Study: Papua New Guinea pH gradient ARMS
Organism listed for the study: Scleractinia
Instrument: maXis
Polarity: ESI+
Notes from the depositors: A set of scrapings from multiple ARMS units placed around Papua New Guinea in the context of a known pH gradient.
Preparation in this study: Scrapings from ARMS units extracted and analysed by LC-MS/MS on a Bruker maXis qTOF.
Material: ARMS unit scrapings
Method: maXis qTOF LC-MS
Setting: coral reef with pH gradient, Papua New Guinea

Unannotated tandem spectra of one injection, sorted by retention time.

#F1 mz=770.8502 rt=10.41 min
               mz RelativeIntensity
         100.1097                40
         129.9873                58
         158.9605               180
         226.9507               999
         227.9491                78
         294.9404               165
         303.1533                43
         359.8756                52
         362.9273               364
         363.9235               102
         364.9258                45
         381.1846                40
         420.9080                43
         430.9122               419
         431.9255                68
         489.8804                48
         494.5961                44
         498.9010               117

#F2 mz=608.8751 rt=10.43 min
               mz RelativeIntensity
         200.9532               999
         226.9503               565
         227.9513               207
         230.0142               173
         265.9612               488
         268.9640               471
         270.9771               255
         333.9614               162
         336.9287               795
         337.9170               196
         362.9411               162
         378.9088               170
         404.9149               264
         405.9155               153
         406.9565               156
         439.3121               176
         472.9018               267
         583.8762               176

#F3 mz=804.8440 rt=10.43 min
               mz RelativeIntensity
         123.0510               169
         145.9616               142
         200.9610               122
         226.9521               999
         242.9186               162
         362.9290               388
         363.0170               159
         379.9260               179
         430.9180               306
         464.9039               124
         472.9052               137
         498.9077               152
         586.8471               134
         634.8682               132
         679.8008               164
         697.4210               149
         702.8431               259
         702.8659               186

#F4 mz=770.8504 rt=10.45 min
               mz RelativeIntensity
         112.0581                47
         129.9903                52
         158.9638                84
         218.1322                56
         226.9532               999
         227.9531                96
         294.9387               220
         295.9370                74
         362.8700                51
         362.9293               786
         363.9288               101
         430.9187               395
         431.9172                67
         495.5640                50
         498.9007                78
         566.8976               105
         569.3698                46
         634.8782                82

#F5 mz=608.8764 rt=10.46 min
               mz RelativeIntensity
         112.8960                97
         135.0094               119
         158.9696                84
         197.9748               106
         200.9528               999
         200.9824               106
         202.9538                90
         226.9524               369
         243.0836                97
         249.1531                97
         265.9600               188
         270.9740               313
         336.9284               124
         404.9270                99
         462.3839                87
         509.7392               106
         543.8703               107
         605.5764                85

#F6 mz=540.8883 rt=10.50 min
               mz RelativeIntensity
         124.0843               100
         129.9871               191
         132.9865               102
         134.0166               113
         135.0043               106
         158.9678               221
         197.9830               104
         200.9535               999
         202.9932               113
         226.9579               172
         243.9404               109
         270.9851               182
         284.3454               130
         362.9112               102
         480.5055               104
         499.8433               130
         502.4809               159
         539.3491               163

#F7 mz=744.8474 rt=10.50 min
               mz RelativeIntensity
         158.9633               191
         200.9444               309
         226.9491               633
         265.9616               223
         270.9851               328
         294.9327               239
         336.9300               528
         401.9440               216
         404.9119               531
         406.9691               216
         430.9147               455
         431.9190               229
         470.9579               194
         472.9023               999
         540.8850               395
         606.8888               213
         608.8890               312
         719.8375               296

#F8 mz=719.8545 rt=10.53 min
               mz RelativeIntensity
         158.9646               397
         184.0803               133
         197.9842               151
         202.9505               133
         226.9517               999
         227.9419               138
         243.9404               424
         294.9428               168
         336.9233               279
         351.1374               146
         353.2625               158
         362.9220               218
         420.8765               163
         429.1931               135
         467.9500               151
         469.9066               135
         534.8931               135
         651.2819               141

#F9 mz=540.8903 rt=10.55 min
               mz RelativeIntensity
         129.9857               183
         132.9866               165
         135.0000               136
         158.9640               291
         173.0769               167
         178.9887               155
         197.9775               126
         198.9575               149
         200.9525               999
         201.9626               152
         202.0078               121
         226.9496               317
         243.9313               157
         252.8957               152
         265.9636               276
         267.0650               162
         269.8661               139
         539.2648               142

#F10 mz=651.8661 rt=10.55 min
               mz RelativeIntensity
         135.0023               157
         158.9627               267
         173.0863               178
         175.9530               151
         197.0741               154
         200.9541               145
         221.1198               193
         226.9515               999
         307.9450               172
         311.9270               175
         326.8984               181
         354.8885               151
         379.1298               178
         383.2719               151
         472.9074               276
         519.2773               208
         607.3699               178
         648.5839               216

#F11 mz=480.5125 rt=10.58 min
               mz RelativeIntensity
          90.9791               156
         158.9608               148
         198.2210               112
         225.0910               110
         226.9564               110
         256.2805                82
         297.7282                87
         312.3186               148
         326.3405               151
         341.3539               130
         366.1980               133
         375.2796                69
         381.3219                87
         437.3542               179
         477.3695                72
         478.0307                66
         478.2848               227
         480.5137               999

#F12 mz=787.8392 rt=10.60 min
               mz RelativeIntensity
         135.0041               146
         153.0494               138
         226.9510               999
         242.9262               240
         243.9437               182
         286.1765               120
         310.9360               133
         331.8925               122
         362.9276               166
         363.9307               129
         378.9202               244
         379.9168               180
         430.9164               213
         443.9159               118
         447.8905               135
         462.8870               142
         514.8901               122
         515.7485               120

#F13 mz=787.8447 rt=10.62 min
               mz RelativeIntensity
         158.9655               197
         226.9489               999
         228.9530               178
         243.9368               262
         245.9835               162
         265.9631               310
         270.9848               162
         284.9192               194
         362.9282               278
         378.9106               327
         379.9083               204
         430.9228               213
         443.9377               162
         446.8754               304
         447.9083               207
         448.9501               197
         499.8971               168
         514.9338               181

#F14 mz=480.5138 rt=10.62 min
               mz RelativeIntensity
         140.9607               113
         163.0286               115
         200.9537                73
         211.0967                69
         216.9223                86
         280.0924                86
         284.2981               130
         285.0640               115
         320.8770               121
         350.9658                90
         352.2271                42
         377.1978               100
         413.2810                90
         419.2693                84
         437.3413                65
         458.1643                54
         478.4698                84
         480.5147               999

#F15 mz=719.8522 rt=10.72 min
               mz RelativeIntensity
         158.9622               699
         174.9530               155
         216.9305               193
         226.9511               999
         232.8959               170
         243.9413               463
         265.9622               164
         295.0826               187
         309.9933               179
         310.9255               250
         311.9341               259
         362.9243               334
         363.9340               153
         378.9030               297
         381.3049               155
         398.1826               170
         478.8559               181
         717.5475               176

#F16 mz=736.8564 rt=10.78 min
               mz RelativeIntensity
         226.9502               999
         242.9232               108
         270.9733               118
         294.9370               206
         362.9209               231
         379.2564               114
         430.9116               332
         431.9124               138
         432.9132               118
         462.8623               114
         467.2306               107
         556.8474               108
         566.8787               241
         566.9286               191
         593.9306               107
         634.8784               165
         664.9790               108
         702.8584               147

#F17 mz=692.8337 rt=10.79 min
               mz RelativeIntensity
         135.1083               242
         160.9640               163
         200.9511               192
         216.9213               290
         226.8676               154
         226.9505               999
         268.9277               165
         270.9883               168
         294.9404               263
         349.2673               177
         352.8927               160
         404.9031               171
         434.8964               177
         554.8627               168
         655.1008               148
         669.8273               174
         689.5640               148
         689.6947               148

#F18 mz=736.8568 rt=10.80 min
               mz RelativeIntensity
         216.9166               126
         226.9494               999
         227.9604               124
         270.9751               151
         304.9622               111
         347.1766               114
         361.0367               111
         362.9250               285
         394.8920               124
         430.9159               372
         472.9182               116
         498.8992               204
         532.8974               111
         624.8339               126
         634.8887               204
         636.8875               215
         670.1838               118
         723.7762               118

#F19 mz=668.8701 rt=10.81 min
               mz RelativeIntensity
         158.9639               686
         159.9659               205
         191.0275               174
         226.9490               999
         242.9280               183
         270.9700               168
         305.1778               190
         329.2445               158
         362.9305               721
         368.8724               152
         407.9489               171
         424.8832               202
         430.9136               417
         500.4037               145
         566.8851               525
         608.9149               190
         634.8765               171
         666.6295               202

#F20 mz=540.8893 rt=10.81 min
               mz RelativeIntensity
         129.9874               152
         135.0032               261
         136.0076               136
         158.9649               174
         177.0897               185
         197.9741               220
         200.9547               999
         202.9874               149
         211.0939               141
         226.9501               418
         243.9402               225
         265.9664               231
         296.1266               138
         336.9191               152
         362.9299               149
         405.3484               176
         500.5061               165
         538.3093               179

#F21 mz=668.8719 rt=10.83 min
               mz RelativeIntensity
         158.9644               375
         159.9683               134
         225.1208               147
         226.9524               999
         227.9635               163
         294.9410               139
         295.1377               131
         349.0634               123
         362.9286               480
         405.9257               152
         430.9183               548
         432.9245               136
         465.2118               202
         489.4460               136
         498.9021               291
         566.8916               239
         573.8358               136
         634.8661               372

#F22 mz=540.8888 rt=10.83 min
               mz RelativeIntensity
         129.9877               239
         135.0049               111
         158.9671               202
         184.8859               123
         200.9529               999
         202.9902                97
         226.9541               283
         242.9218               134
         246.0804               111
         265.9680               130
         268.9380               111
         270.9752               218
         282.3189               111
         307.1104               123
         347.6815                95
         483.3145                97
         538.6134               134
         539.3483               109

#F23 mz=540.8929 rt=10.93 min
               mz RelativeIntensity
         120.1539               166
         132.9951               136
         135.0015               138
         158.9609               463
         159.9709               133
         189.0871               121
         197.9770               141
         200.9509               999
         226.9524               179
         238.9453               156
         243.9502               159
         265.9590               259
         282.2674               143
         306.9280               128
         324.3542               143
         378.9690               138
         453.0357               121
         538.5614               166

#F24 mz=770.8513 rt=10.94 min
               mz RelativeIntensity
          90.9749                39
         158.9652               216
         184.0697                40
         226.9527               999
         227.9604               139
         231.9200                45
         294.9391               135
         336.9318                43
         350.0087                40
         352.1715                39
         362.9278               537
         363.9327               108
         365.0185                44
         430.9157               486
         498.9049               123
         566.8885               108
         635.9073                40
         698.5944                40

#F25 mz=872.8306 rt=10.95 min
               mz RelativeIntensity
         106.9476               192
         226.9534               999
         227.9479               225
         294.9465               222
         362.9306               340
         430.9135               370
         437.1879               202
         447.9071               182
         540.8873               168
         566.8874               320
         566.9537               192
         634.8806               330
         702.8784               276
         706.8456               185
         735.8553               246
         744.8522               172
         770.8486               259
         839.8310               182

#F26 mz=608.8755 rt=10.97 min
               mz RelativeIntensity
         129.9885               164
         135.0042               153
         135.0506               118
         158.9569               109
         200.9518               999
         201.9521               100
         226.9524               171
         242.9202               162
         243.9402                96
         247.9226               105
         265.9640               243
         270.9744               210
         271.2962                92
         336.9227               229
         366.9026               142
         395.2466               111
         447.9134               107
         607.3099               105

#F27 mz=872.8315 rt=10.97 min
               mz RelativeIntensity
          90.9772               240
         158.9640               337
         178.9750               192
         226.9491               999
         228.9530               189
         242.9328               224
         267.9825               176
         362.9239               265
         398.8991               170
         430.9088               517
         431.9062               167
         498.9032               255
         537.9444               180
         566.8916               325
         634.8737               287
         702.8707               271
         770.6370               158
         770.8678               167

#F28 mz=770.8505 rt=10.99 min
               mz RelativeIntensity
         158.9628               172
         174.9454                40
         218.9240                46
         226.9522               999
         227.9531                71
         294.9364               109
         323.1694                41
         362.9246               676
         363.9368                66
         364.9169                38
         430.9143               388
         431.9198                63
         498.8978                87
         500.9016                37
         567.9052                39
         634.8663                44
         635.8873                42
         702.8738                52

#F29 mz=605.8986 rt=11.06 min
               mz RelativeIntensity
         129.9881               296
         158.9610               414
         164.0796               165
         197.9759               315
         200.9539               910
         226.9506               999
         243.9398               165
         265.9579               480
         268.9399               175
         270.9615               169
         302.1808               194
         352.8843               175
         401.1035               204
         402.1046               216
         404.9120               153
         434.8720               356
         447.9043               156
         603.5237               162

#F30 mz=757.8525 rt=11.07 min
               mz RelativeIntensity
         158.9639               163
         226.9500               999
         263.1174               166
         265.9606               157
         290.1597               151
         352.8987               154
         362.9276               386
         401.9423               198
         419.2279               157
         420.9248               185
         430.9162               302
         474.9755               189
         488.8716               195
         494.5701               148
         566.8856               226
         602.8492               160
         625.8201               198
         676.8752               151

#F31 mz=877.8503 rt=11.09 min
               mz RelativeIntensity
         158.9644               355
         226.9512               999
         227.9478               179
         265.9693               173
         294.9388               176
         333.9459               182
         336.9318               594
         362.9264               418
         363.9382               355
         401.9464               267
         430.9162               330
         469.9233               543
         472.9010               346
         540.8969               302
         566.8789               201
         605.8990               405
         676.8811               182
         739.4443               192

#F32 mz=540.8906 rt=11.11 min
               mz RelativeIntensity
         129.9908               130
         132.9817               113
         134.0187                77
         135.0026                97
         158.9664               398
         159.9658               100
         200.9521               999
         226.9500               362
         237.1128                88
         242.9247                74
         265.9561               171
         282.2881                74
         292.0955                90
         404.1509                91
         404.9114                79
         420.8681                76
         429.2300                84
         539.2512               113

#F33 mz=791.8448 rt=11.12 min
               mz RelativeIntensity
         200.9480               170
         217.0777               215
         226.9502               999
         265.9630               188
         336.9298               188
         352.9258               198
         362.9216               310
         380.9485               205
         430.9159               542
         447.9207               205
         498.9018               283
         501.9271               181
         516.9522               194
         521.8961               191
         566.8888               225
         586.0468               191
         605.8881               188
         741.8643               188

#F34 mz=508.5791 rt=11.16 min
               mz RelativeIntensity
         158.9702               134
         166.0717               104
         200.9565               271
         226.9638               140
         239.0875               104
         271.3191               114
         336.9153               109
         337.1820                99
         371.1538                96
         373.1694               132
         378.9159               112
         405.2160                91
         421.2153               101
         447.3491               150
         476.2435                96
         497.4562               150
         505.3350               134
         508.5785               999

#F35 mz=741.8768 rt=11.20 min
               mz RelativeIntensity
         130.0080               171
         197.9714               180
         200.9534               411
         226.9514               756
         242.9265               193
         265.9583               563
         266.9733               168
         309.9731               205
         333.9518               258
         336.9277               999
         363.9349               212
         379.9236               162
         401.9174               190
         404.9127               205
         406.9604               187
         430.9067               196
         446.9209               165
         447.1553               171

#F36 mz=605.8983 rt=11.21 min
               mz RelativeIntensity
         129.9868               296
         158.9601               160
         174.9324               163
         175.0272               203
         197.9742               241
         200.9526               595
         226.9515               999
         227.9512               180
         239.9683               157
         265.9612               488
         298.9137               145
         363.9285               128
         430.9303               142
         439.2368               163
         462.9989               136
         481.3208               136
         525.3525               151
         540.8699               139

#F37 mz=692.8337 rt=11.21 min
               mz RelativeIntensity
         158.9615               177
         200.9479               107
         216.9253               552
         218.9229               180
         226.9507               999
         268.9394               117
         284.9157               136
         336.9217               109
         348.0560               114
         352.8958               204
         355.1875               148
         362.9259               156
         420.8789               131
         438.1905               119
         451.2679               153
         472.9181               151
         580.4282               109
         689.7056               117

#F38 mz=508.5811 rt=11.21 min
               mz RelativeIntensity
         128.9575                79
         158.9669                77
         173.0711                84
         200.9510                88
         218.9171                74
         232.8904                77
         272.9177                84
         311.1305               126
         372.1588                75
         375.2019                92
         379.9120                88
         449.1860                72
         465.3271                99
         474.3602                93
         488.4069               106
         506.4583                75
         506.5747               110
         508.5807               999

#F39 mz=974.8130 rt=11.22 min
               mz RelativeIntensity
         217.1302               116
         226.9525               562
         229.0882               143
         294.9350               116
         362.9236               620
         363.9270               105
         382.1881               118
         430.9140               999
         431.9006               141
         498.8986               631
         500.9198               126
         537.9043               110
         566.8872               811
         567.9009               228
         568.9109               110
         634.8704               263
         702.8599               161
         838.8506               149

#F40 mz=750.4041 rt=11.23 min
               mz RelativeIntensity
         158.9604               156
         226.9513               519
         265.9626               156
         287.1874               151
         349.2337               151
         362.9328               156
         395.1154               201
         420.8667               156
         437.1866               151
         454.1935               170
         527.8868               151
         581.8813               156
         685.4518               154
         709.3805               999
         710.3812               647
         711.3779               586
         712.3887               447
         715.4678               154

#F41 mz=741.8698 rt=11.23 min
               mz RelativeIntensity
         129.9852               276
         158.9706               206
         180.1027               276
         200.9537               797
         226.9517               999
         228.9510               190
         243.9399               193
         265.9616               671
         266.9698               405
         267.9690               218
         320.2031               206
         336.9307               543
         362.9252               241
         382.9628               190
         401.9360               241
         404.9162               254
         469.9230               292
         739.4489               250

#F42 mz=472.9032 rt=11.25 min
               mz RelativeIntensity
         119.0159               131
         135.0024               137
         135.0553               126
         158.9648               202
         198.9529               100
         200.9528               999
         201.9622               166
         226.9544               330
         227.9634               140
         243.9403               111
         265.9621               259
         283.1183               102
         335.1425               162
         359.8729               100
         379.9046               129
         403.2395               115
         403.3235               117
         471.3244               148

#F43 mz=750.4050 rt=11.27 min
               mz RelativeIntensity
         209.8032                64
         226.9530                87
         270.9739                85
         280.9922                71
         298.9240                92
         315.9477                71
         333.1994                61
         336.9193               107
         362.9249                91
         393.2953                70
         410.8962                68
         430.9207               126
         453.0537                63
         666.8231                61
         709.3816               982
         710.3837               554
         711.3785               999
         712.3813               367

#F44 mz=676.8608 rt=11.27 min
               mz RelativeIntensity
         129.9876               178
         174.8613               165
         226.9497               219
         242.9308               169
         265.9668               290
         271.0010               287
         336.9277               999
         383.1189               178
         401.9394               269
         402.9394               172
         404.9153               434
         405.9157               359
         406.9587               484
         469.9312               175
         472.9010               325
         474.9325               178
         474.9629               175
         540.8743               165

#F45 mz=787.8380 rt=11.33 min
               mz RelativeIntensity
         158.9616               244
         200.9629               303
         226.9502               999
         242.9222               150
         265.9583               223
         312.9930               188
         325.0642               180
         362.9253               311
         379.9164               226
         393.3130               193
         401.9244               199
         446.8926               207
         447.9094               223
         448.9404               148
         567.8663               166
         608.8750               188
         676.8443               172
         709.3986               247

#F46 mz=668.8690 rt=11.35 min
               mz RelativeIntensity
         158.9615               493
         161.0190               121
         226.9518               999
         227.9563               244
         294.9371               177
         337.2975               110
         362.9223               635
         369.1611               127
         375.8908               127
         394.8608               135
         411.2982               137
         430.9122               395
         431.9098               123
         453.7978               123
         498.9022               270
         566.8882               194
         634.8777               158
         635.8602               125

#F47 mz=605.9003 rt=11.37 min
               mz RelativeIntensity
         129.9897               289
         158.9618               305
         198.9943               135
         200.9539               484
         216.9422               138
         226.9526               999
         265.9616               256
         298.9198               135
         336.9207               118
         362.9248               118
         363.1713               149
         374.2186               160
         377.0150               118
         434.8959               165
         439.1481               135
         447.8614               146
         521.2947               154
         547.8194               149

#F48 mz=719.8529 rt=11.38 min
               mz RelativeIntensity
         158.9627               186
         185.0720               113
         200.9520               163
         226.9491               999
         227.9593               116
         229.1149               136
         242.9246               297
         243.9413               222
         265.9609               125
         309.1039               111
         362.9240               313
         378.9126               131
         383.0985               122
         393.8973               111
         444.3138               116
         498.8228               129
         498.8919               129
         540.8823               134

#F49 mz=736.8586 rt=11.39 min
               mz RelativeIntensity
         158.9653               337
         226.9516               999
         227.9600               152
         294.9443               138
         362.9313               404
         401.9290               146
         411.2187               143
         430.9142               839
         431.9111               404
         447.9127               143
         465.2495               166
         498.9008               449
         515.8953               146
         525.4342               154
         566.9024               289
         567.9146               191
         634.8710               267
         702.8620               140

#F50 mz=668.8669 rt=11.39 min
               mz RelativeIntensity
          90.9770                86
         158.9618               189
         226.9511               999
         227.9600                81
         244.9199                82
         276.9334                91
         294.9433               209
         296.9485                91
         362.9298               567
         405.3276               118
         430.9144               446
         465.1979                89
         498.8900               284
         498.8987                84
         502.2208                93
         566.8892               176
         624.9242                86
         634.8838               189

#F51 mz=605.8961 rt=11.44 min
               mz RelativeIntensity
         129.9882               454
         158.9665               224
         197.9769               137
         200.9519               999
         226.9494               659
         227.9576               148
         234.1068               120
         242.9276               120
         265.9593               662
         267.0707               148
         365.0176               161
         378.9039               129
         418.0757               131
         473.1428               120
         544.4486               129
         602.5269               115
         603.3773               129
         603.4382               112

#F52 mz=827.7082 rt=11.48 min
               mz RelativeIntensity
         158.9627               162
         200.9467               126
         226.9510               653
         227.9572               188
         265.9587               134
         294.9465               176
         352.9034               293
         362.9264               145
         404.9138               129
         430.9136               415
         472.8918               155
         486.8996               157
         488.8739               198
         523.5980               131
         575.1365               148
         608.8752               195
         673.8851               131
         827.7100               999

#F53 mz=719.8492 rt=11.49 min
               mz RelativeIntensity
         101.9764               172
         158.9614               274
         175.0325               180
         175.9552               172
         200.9554               255
         201.9592               158
         226.9512               999
         242.9257               407
         243.9429               246
         352.9014               158
         362.9281               534
         378.9124               246
         379.2141               160
         395.9035               166
         430.9106               238
         430.9409               169
         447.9008               166
         479.1011               191

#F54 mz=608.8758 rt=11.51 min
               mz RelativeIntensity
         158.9656               314
         172.0881               235
         200.9517               999
         226.9502               605
         243.9432               205
         249.1587               202
         265.9638               291
         270.9776               334
         311.0112               189
         336.9270               738
         336.9700               228
         362.9271               337
         404.9136               572
         447.8978               360
         448.9036               195
         459.3492               189
         462.8706               189
         606.9075               238

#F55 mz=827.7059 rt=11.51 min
               mz RelativeIntensity
         226.9514               999
         228.9559               198
         265.9532               212
         284.9121               202
         294.9362               236
         336.9221               280
         352.9048               482
         362.9308               951
         363.9160               315
         416.9455               215
         420.8807               445
         422.8829               257
         430.9162               366
         469.9494               243
         498.9102               246
         514.8864               209
         540.8958               280
         827.6963               811

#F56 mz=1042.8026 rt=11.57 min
               mz RelativeIntensity
         226.9516               999
         227.9579               165
         244.9635               155
         294.9446               218
         362.9283               422
         430.9135               676
         431.9117               266
         498.9047               661
         566.8875               981
         567.8887               326
         634.8778               676
         702.8535               808
         703.8701               203
         741.8549               161
         770.8578               745
         771.8631               323
         838.8516               263
         903.7386               168

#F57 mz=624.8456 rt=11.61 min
               mz RelativeIntensity
         135.0086               186
         158.9675               384
         200.9519               241
         216.9219               262
         218.9494               158
         226.9526               999
         227.9606               146
         282.9605               186
         298.9136               219
         301.2234               146
         308.2270               161
         336.9256               152
         353.0265               146
         362.9210               158
         404.9088               195
         409.2196               155
         541.8884               149
         622.4941               149

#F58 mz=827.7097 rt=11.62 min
               mz RelativeIntensity
         226.9505               588
         265.9568               137
         281.9275               135
         315.0326               128
         336.9317               193
         352.9098               177
         362.9243               174
         404.9181               325
         417.9097               125
         421.9226               130
         422.9043               146
         423.9035               128
         427.7968               132
         430.9173               321
         498.9033               144
         566.8842               125
         673.9092               139
         827.7011               999

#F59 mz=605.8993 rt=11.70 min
               mz RelativeIntensity
         129.9885               247
         197.9736               322
         200.9516               999
         226.9549               601
         227.9541               177
         239.9691               145
         242.9184               136
         243.9399               168
         265.9646               372
         266.9667               174
         266.9883               197
         268.9503               134
         304.9680               163
         333.9444               157
         336.9184               142
         362.9142               180
         503.9218               148
         603.5533               139

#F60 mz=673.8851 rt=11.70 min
               mz RelativeIntensity
         197.9781               179
         200.9527               746
         226.9513               672
         243.9449               327
         265.9618               999
         266.9634               243
         270.9747               182
         294.9346               263
         328.8939               182
         336.9244               520
         337.9313               192
         362.9218               223
         430.9062               304
         435.8771               169
         472.9140               203
         524.8644               175
         670.6570               172
         671.5527               172

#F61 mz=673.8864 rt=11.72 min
               mz RelativeIntensity
         135.0040               137
         158.9605               132
         200.9536               429
         226.9543               827
         259.9725               140
         265.9615               999
         334.9811               155
         336.9238               571
         362.9242               307
         366.8954               140
         401.9367               289
         430.9229               157
         474.8751               145
         476.8721               140
         498.8896               145
         502.8581               127
         631.4127               177
         670.9341               142

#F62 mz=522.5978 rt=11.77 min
               mz RelativeIntensity
         158.9649               262
         190.9449               143
         226.9521               147
         229.1549                81
         230.0686               127
         230.9351                89
         270.3203                69
         274.2479                65
         318.8554               101
         320.9734               105
         367.8907                75
         385.1789                67
         448.3812                65
         463.3335                99
         477.2823                79
         520.5698                77
         520.8151               103
         522.5988               999

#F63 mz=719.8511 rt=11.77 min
               mz RelativeIntensity
         158.9662               135
         216.9166               142
         226.9529               999
         242.9281               614
         243.9437               291
         265.9596               308
         311.0079               147
         334.9713               116
         362.9187               193
         378.9139               152
         405.2041               287
         430.9140               277
         447.9059               255
         448.8913               116
         502.8865               130
         537.8950               144
         643.4739               120
         670.8332               120

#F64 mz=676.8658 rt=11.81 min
               mz RelativeIntensity
         200.9495               379
         201.1289               237
         226.9538               513
         265.9591               356
         271.0507               188
         311.9319               171
         336.9276               999
         339.9729               206
         362.9288               336
         404.9182               622
         405.9243               188
         430.9146               321
         463.3853               203
         472.9010               431
         473.8955               290
         474.9421               284
         608.8958               180
         663.4761               292

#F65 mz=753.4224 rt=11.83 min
               mz RelativeIntensity
         226.9485               372
         265.9677               136
         276.9380               133
         336.9258               136
         420.8818               205
         482.9700               160
         498.9031               195
         519.6816               143
         598.8517               158
         608.8849               128
         666.8975               141
         685.4350               708
         686.4420               999
         687.4329               308
         709.3794               148
         710.3868               271
         711.3795               175
         712.3812               217

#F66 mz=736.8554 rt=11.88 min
               mz RelativeIntensity
         158.9675               110
         226.9519               999
         226.9910               108
         227.9575               106
         228.9592               110
         242.1161                88
         294.9518                99
         362.9256               622
         364.9156                91
         396.8748               128
         430.9146               348
         430.9929               117
         498.8973               172
         554.9529                82
         566.8888               188
         595.8589                84
         634.8707                84
         702.8439               137

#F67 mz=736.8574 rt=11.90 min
               mz RelativeIntensity
          90.9790               102
         158.9643               340
         214.1378               128
         226.9522               999
         227.2516                96
         227.9637               126
         292.9634                98
         294.9331               245
         362.9233               273
         430.9132               640
         430.9964                96
         498.8979               267
         517.9208               105
         530.8635               124
         534.0322               105
         566.8897               389
         634.8735               117
         702.8690               154

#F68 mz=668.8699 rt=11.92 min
               mz RelativeIntensity
         120.9889               121
         158.9655               509
         226.9513               999
         228.9551               155
         242.9280               121
         294.9356               213
         296.9335               114
         326.9131               114
         362.9282               415
         372.8121               126
         404.9117               126
         430.9173               534
         498.9005               223
         530.8412               126
         566.8899               364
         568.8895               124
         634.8831               141
         666.3870               129

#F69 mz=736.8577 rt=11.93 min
               mz RelativeIntensity
         158.9634               285
         226.9508               999
         317.1732                82
         336.9483                79
         359.1182                93
         362.9259               241
         363.9327                86
         430.9133               327
         462.8795                79
         498.8990               191
         529.9428                82
         566.8976               153
         568.8977                82
         570.8599                95
         600.8582                85
         618.0142                76
         634.8901               153
         702.8644                89

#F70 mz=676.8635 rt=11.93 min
               mz RelativeIntensity
         158.9642               219
         200.9523               284
         226.9510               540
         242.9187               212
         266.9800               215
         268.9477               219
         268.9738               243
         336.9290               999
         362.9226               260
         380.9565               209
         401.9392               291
         404.9124               571
         406.9494               215
         430.9099               260
         474.9363               243
         515.9061               205
         540.8984               212
         649.9215               198

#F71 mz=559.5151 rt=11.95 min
               mz RelativeIntensity
         158.9629               194
         200.9510                75
         206.0412                57
         216.9221                68
         218.9211               136
         226.9507               276
         239.9655                65
         298.9209                79
         307.0058                70
         314.9830                47
         352.8991                55
         358.1609                70
         366.9027                60
         393.2986                62
         490.3533                67
         517.5275                47
         547.3510                51
         559.5184               999

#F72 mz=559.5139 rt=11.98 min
               mz RelativeIntensity
         158.9632                57
         200.9569                37
         216.9218                54
         219.9311                36
         226.9495                42
         227.9631                29
         228.9498                29
         278.1703                31
         284.9055                33
         298.9205                25
         305.1704                29
         353.0864                29
         353.3108                46
         357.1969                35
         423.2043                29
         518.5278                46
         557.4958                35
         559.5185               999

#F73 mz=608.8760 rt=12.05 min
               mz RelativeIntensity
         200.9532               693
         226.9504               473
         265.9688               370
         270.9784               252
         271.9788               172
         296.9965               189
         333.9597               257
         336.9279               999
         397.1804               172
         402.9363               178
         404.9045               249
         404.9482               159
         406.9651               161
         413.2200               189
         418.4023               167
         446.9542               175
         447.9078               211
         605.4240               161

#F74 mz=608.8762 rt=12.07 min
               mz RelativeIntensity
         158.9630               506
         200.9501               719
         226.9534               519
         242.9309               163
         265.9642               462
         270.9788               173
         277.1830               179
         303.1098               210
         336.9283               999
         336.9761               192
         337.0185               176
         338.9598               283
         362.9449               189
         365.1254               173
         404.9151               578
         430.9150               270
         561.0088               166
         602.8271               166
